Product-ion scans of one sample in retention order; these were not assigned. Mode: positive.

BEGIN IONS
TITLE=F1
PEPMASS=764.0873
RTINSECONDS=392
124.997 2
164.012 2
184.074 45
185.076 15
186.079 14
187.078 3
340.284 2
478.331 2
578.518 7
579.534 100
601.518 4
601.536 2
623.497 31
721.472 4
734.541 3
734.569 3
736.575 3
756.555 5
END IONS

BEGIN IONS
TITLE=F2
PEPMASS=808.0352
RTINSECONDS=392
124.999 2
146.980 2
184.073 100
602.517 4
623.508 3
624.504 23
625.497 5
625.543 1
734.578 2
748.500 17
749.486 5
749.530 1
805.996 1
806.025 2
806.064 1
808.023 2
END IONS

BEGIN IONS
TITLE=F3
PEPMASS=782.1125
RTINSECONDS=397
146.982 7
184.073 50
185.075 5
577.517 17
599.502 49
723.491 74
760.583 68
761.588 100
762.590 57
780.067 3
END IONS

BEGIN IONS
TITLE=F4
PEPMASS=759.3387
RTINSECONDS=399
184.073 100
185.076 13
616.524 2
END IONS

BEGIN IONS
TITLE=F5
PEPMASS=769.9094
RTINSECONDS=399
184.073 22
185.076 3
627.537 3
628.534 44
629.550 1
760.585 82
761.588 100
762.593 24
END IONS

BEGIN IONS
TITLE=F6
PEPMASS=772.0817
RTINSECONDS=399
146.980 3
184.073 52
311.257 6
339.287 5
504.348 4
575.498 6
577.517 4
599.488 4
599.510 5
600.493 3
600.514 5
723.500 11
724.480 7
724.511 4
760.585 100
761.590 77
762.587 4
772.077 25
END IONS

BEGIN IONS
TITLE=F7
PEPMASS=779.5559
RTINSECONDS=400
363.184 1
419.255 1
478.325 8
504.343 12
577.522 3
580.538 1
594.552 4
638.426 2
638.508 2
638.539 2
639.539 1
651.436 6
651.936 1
666.271 1
739.453 2
760.592 3
772.515 1
779.556 100
END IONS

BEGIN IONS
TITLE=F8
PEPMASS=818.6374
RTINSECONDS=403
184.072 9
339.292 3
382.312 1
504.344 2
529.350 1
605.545 1
632.578 3
633.569 9
677.549 100
760.583 77
810.597 16
END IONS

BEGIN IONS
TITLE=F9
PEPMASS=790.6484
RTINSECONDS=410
164.007 4
184.073 57
185.076 26
186.077 25
187.080 6
605.547 100
627.533 8
649.516 69
747.496 29
788.089 4
END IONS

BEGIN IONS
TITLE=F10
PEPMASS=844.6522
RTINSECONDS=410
184.072 11
659.589 1
786.600 100
844.650 23
END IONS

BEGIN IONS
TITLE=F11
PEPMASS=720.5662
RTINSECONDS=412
184.073 14
577.516 8
578.519 14
579.526 78
605.543 1
720.570 100
END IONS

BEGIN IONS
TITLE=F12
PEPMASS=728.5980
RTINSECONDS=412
236.233 5
252.265 2
254.234 2
264.265 20
265.264 2
282.277 3
518.537 6
530.529 13
532.534 2
532.558 4
548.540 45
566.543 4
587.538 6
603.524 4
603.544 7
693.529 10
710.585 100
728.599 58
END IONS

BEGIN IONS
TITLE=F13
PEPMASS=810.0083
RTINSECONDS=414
86.099 1
125.001 2
184.073 100
791.638 2
808.023 1
END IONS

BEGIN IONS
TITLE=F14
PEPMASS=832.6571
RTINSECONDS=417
184.073 11
604.538 3
745.554 3
774.601 100
832.653 33
END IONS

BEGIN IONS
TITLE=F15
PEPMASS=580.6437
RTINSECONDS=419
121.102 2
135.119 2
215.179 3
217.194 1
219.211 2
233.190 9
235.199 2
237.222 2
283.226 2
285.242 3
307.229 5
309.242 35
311.258 100
313.274 53
339.289 10
517.460 3
545.455 50
563.468 8
END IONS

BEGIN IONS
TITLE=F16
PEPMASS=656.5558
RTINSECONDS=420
121.101 2
131.085 1
135.117 2
171.116 1
173.133 1
211.148 1
213.163 1
215.180 1
219.210 2
223.148 1
227.179 2
237.220 3
269.226 2
293.225 9
311.257 100
385.274 29
621.487 12
639.497 22
END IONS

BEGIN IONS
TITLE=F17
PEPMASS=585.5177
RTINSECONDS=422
284.230 5
285.231 4
286.241 5
287.249 3
311.257 12
312.261 39
313.263 44
314.266 25
339.283 4
340.288 10
341.293 13
342.302 7
522.523 4
548.474 6
549.475 5
550.481 100
568.492 8
585.515 82
END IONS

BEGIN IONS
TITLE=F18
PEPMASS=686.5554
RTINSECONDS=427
149.022 4
155.104 2
229.142 7
273.177 3
337.271 3
339.291 18
355.290 6
380.286 4
383.248 2
391.291 5
491.374 5
493.387 100
493.431 2
509.384 9
510.414 8
521.422 1
521.440 2
686.555 100
END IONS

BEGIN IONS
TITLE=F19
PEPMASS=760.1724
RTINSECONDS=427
125.000 2
184.073 100
185.076 6
618.553 7
619.556 7
742.627 2
END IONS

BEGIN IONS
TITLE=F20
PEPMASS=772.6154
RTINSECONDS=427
184.073 7
629.550 11
630.553 16
631.557 100
END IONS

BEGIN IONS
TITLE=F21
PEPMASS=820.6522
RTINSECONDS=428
184.072 3
393.336 9
679.567 100
762.603 25
END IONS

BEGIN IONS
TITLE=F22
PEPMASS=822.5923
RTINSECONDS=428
184.073 2
393.335 2
394.343 2
395.342 2
679.567 6
680.568 9
681.573 74
763.512 1
763.592 2
764.610 12
810.604 1
813.623 2
814.618 2
822.593 100
END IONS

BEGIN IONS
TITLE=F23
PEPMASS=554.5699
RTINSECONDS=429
252.267 2
253.271 3
254.274 1
264.269 23
265.272 38
266.275 20
282.281 3
283.281 5
284.286 3
506.523 3
518.519 12
534.522 4
536.531 100
END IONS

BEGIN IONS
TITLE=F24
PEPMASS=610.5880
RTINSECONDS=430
264.239 2
283.223 3
284.233 4
310.247 6
311.257 20
312.259 30
313.264 17
337.278 11
338.278 21
339.281 22
340.296 5
341.293 5
366.313 4
573.488 5
574.499 3
575.493 100
593.502 23
610.591 4
END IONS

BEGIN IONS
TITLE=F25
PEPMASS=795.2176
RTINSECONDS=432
653.549 20
654.552 100
END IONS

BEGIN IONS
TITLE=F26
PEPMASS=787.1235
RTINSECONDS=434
124.998 3
184.073 100
185.078 10
768.638 1
785.506 1
END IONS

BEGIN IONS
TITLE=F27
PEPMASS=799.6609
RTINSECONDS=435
146.981 2
184.073 41
504.350 2
605.552 3
619.583 2
627.530 9
630.551 8
656.568 18
657.572 17
658.573 94
751.523 12
781.647 4
788.612 100
789.620 11
END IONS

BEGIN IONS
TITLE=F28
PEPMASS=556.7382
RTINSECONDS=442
257.214 10
267.282 5
271.283 9
283.230 10
285.238 29
285.303 12
299.316 7
300.325 11
311.251 13
313.286 5
339.287 13
371.237 4
520.512 5
520.548 10
521.466 42
536.543 8
538.542 100
539.512 7
END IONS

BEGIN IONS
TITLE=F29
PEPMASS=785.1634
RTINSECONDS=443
184.073 100
185.079 3
630.556 3
631.563 5
643.563 17
644.572 47
766.650 2
767.644 4
783.152 2
END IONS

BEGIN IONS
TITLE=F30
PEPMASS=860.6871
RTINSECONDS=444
184.073 10
605.558 1
632.562 2
677.541 3
677.581 1
773.589 2
801.535 3
801.577 1
802.633 100
END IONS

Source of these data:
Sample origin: Homo sapiens
Sample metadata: medium: delipidated serum DMEM; dose: 200 µM oleate for 24 h; material: HuH-7_Lok liver cell line cells; strain: HuH-7_Lok; genotype: vector control; treatment: BSA-oleate
Project: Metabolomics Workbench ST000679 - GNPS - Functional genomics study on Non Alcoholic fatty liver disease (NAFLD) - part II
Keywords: Metabolomics Workbench, ST000679, MS analysis
